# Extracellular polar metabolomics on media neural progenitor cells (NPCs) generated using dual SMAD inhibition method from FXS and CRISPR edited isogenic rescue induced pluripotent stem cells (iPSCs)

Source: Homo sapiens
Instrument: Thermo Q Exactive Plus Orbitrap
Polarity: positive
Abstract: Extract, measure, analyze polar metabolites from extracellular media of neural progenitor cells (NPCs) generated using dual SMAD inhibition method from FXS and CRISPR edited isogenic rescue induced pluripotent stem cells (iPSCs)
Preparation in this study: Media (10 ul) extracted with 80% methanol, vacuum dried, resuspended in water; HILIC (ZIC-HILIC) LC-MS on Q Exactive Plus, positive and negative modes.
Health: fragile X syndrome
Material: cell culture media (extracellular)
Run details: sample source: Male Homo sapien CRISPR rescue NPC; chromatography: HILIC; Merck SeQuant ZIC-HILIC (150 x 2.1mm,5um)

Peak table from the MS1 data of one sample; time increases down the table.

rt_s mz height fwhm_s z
923 103.956 6.2e4 82 -
923 87.044 5.5e4 111 -
923 210.112 5.0e4 49 -
923 110.073 4.2e4 62 -
923 188.139 4.2e4 82 -
925 150.077 2.1e5 58 -
925 194.129 6.7e4 19 -
925 250.093 5.1e4 41 -
925 184.097 4.9e4 39 -
925 122.086 4.6e4 16 -
925 146.137 4.3e4 32 -
925 172.108 3.6e4 9 -
925 161.071 3.3e4 7 -
925 118.092 3.3e4 12 -
929 209.092 4.8e4 59 -
929 277.957 3.7e4 14 -
930 91.054 9.5e4 12 -
930 88.073 8.4e4 64 -
930 172.169 4.3e4 43 -
930 174.076 4.3e4 9 -
930 147.984 3.8e4 35 -
932 233.914 6.1e4 58 -
932 316.950 5.9e4 30 -
932 212.105 4.3e4 12 -
932 128.143 4.2e4 19 -
932 178.134 3.6e4 16 -
933 268.118 4.5e4 12 -
933 105.106 4.0e4 12 -
935 149.060 4.0e4 16 -
935 409.912 3.6e4 16 -
935 137.107 3.4e4 14 -
936 119.085 1.2e5 14 -
936 277.061 4.2e4 20 -
938 112.039 5.0e4 67 -
938 81.070 4.0e4 48 -
938 89.055 3.8e4 33 -
938 134.071 3.3e4 17 -
939 91.054 9.8e4 7 -
939 118.082 8.1e4 20 -
939 453.902 6.3e4 172 -
939 170.117 4.3e4 32 -
939 180.138 4.3e4 22 -
939 122.060 4.3e4 55 -
939 198.112 3.5e4 16 -
940 134.060 2.8e4 10 -
943 309.129 5.0e4 16 -
943 195.088 4.3e4 25 -
943 206.102 4.2e4 30 -
943 135.080 4.1e4 13 -
943 282.119 4.0e4 13 -
943 315.958 3.8e4 48 -
943 174.160 3.1e4 17 -
945 268.118 5.4e4 16 -
945 312.944 5.1e4 106 -
945 212.105 5.0e4 10 -
945 105.106 4.9e4 22 -
945 436.895 4.6e4 43 -
945 245.113 3.1e4 7 -
946 148.060 4.5e4 35 -
946 265.111 4.2e4 16 -
946 192.098 4.0e4 14 -
948 375.997 4.3e4 41 -
948 216.087 4.2e4 12 -
948 152.107 4.1e4 45 -
949 91.054 9.1e4 13 -
949 234.185 4.1e4 41 -
949 240.142 3.8e4 42 -
951 149.013 6.6e4 71 -
951 118.083 5.6e4 13 -
951 268.186 4.3e4 17 -
951 248.112 4.3e4 90 -
951 157.028 4.2e4 27 -
951 194.129 4.1e4 26 -
951 122.078 3.5e4 22 -
952 429.278 4.7e4 14 -
952 223.980 4.1e4 14 -
952 107.070 4.0e4 13 -
953 122.086 5.0e4 19 -
953 73.077 4.3e4 7 -
953 285.200 4.1e4 12 -
955 398.264 3.5e4 16 -
955 175.090 3.1e4 14 -
956 156.065 4.3e4 41 -
956 149.060 3.7e4 9 -
958 277.061 5.2e4 29 -
958 192.102 4.3e4 19 -
958 150.027 4.0e4 22 -
958 215.157 3.8e4 32 -
958 186.112 3.5e4 17 -
958 253.147 3.5e4 9 -
959 101.116 5.1e4 172 -
959 117.066 3.5e4 17 -
959 97.084 3.4e4 20 -
959 148.060 3.4e4 13 -
959 241.179 3.1e4 6 -
961 197.008 3.9e4 22 -
961 222.996 3.9e4 27 -
964 265.111 3.7e4 10 -
964 121.019 3.5e4 16 -
966 91.054 9.9e4 14 -
